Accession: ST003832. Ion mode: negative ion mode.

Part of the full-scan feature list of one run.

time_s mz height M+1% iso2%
1106 694.806 1.1e5 - -
1106 628.832 1.0e5 - -
1106 83.726 9.4e4 - -
1106 375.924 9.3e4 - -
1106 547.326 9.2e4 - -
1106 655.793 8.1e4 - -
1106 269.042 8.1e4 - -
1106 441.107 7.3e4 - -
1106 540.822 6.5e4 - -
1106 348.058 6.3e4 - -
1106 229.030 5.6e4 - -
1107 352.863 2.1e5 - -
1107 673.800 2.0e5 - -
1107 294.927 5.6e4 - -
1108 792.247 4.9e5 - -
1108 203.987 4.5e5 - -
1108 580.314 4.4e5 - -
1108 362.892 2.8e5 - -
1108 454.352 2.5e5 - -
1108 648.121 2.3e5 - -
1108 719.100 2.2e5 150 -
1108 790.078 1.8e5 - -
1108 898.712 1.8e5 - -
1108 364.881 1.3e5 - -
1108 87.974 1.1e5 - -
1108 101.013 1.0e5 - -
1108 288.888 9.7e4 - -
1108 284.959 8.8e4 - -
1108 93.861 8.7e4 - -
1108 293.177 7.8e4 - -
1108 306.923 7.7e4 - -
1108 271.938 6.7e4 - -
1108 367.701 5.7e4 - -
1108 347.710 5.2e4 - -
1109 633.298 5.6e5 - -
1109 334.880 2.9e5 - -
1109 485.855 7.2e4 - -
1109 574.822 5.7e4 - -
1109 498.820 4.9e4 - -
1109 418.905 4.7e4 - -
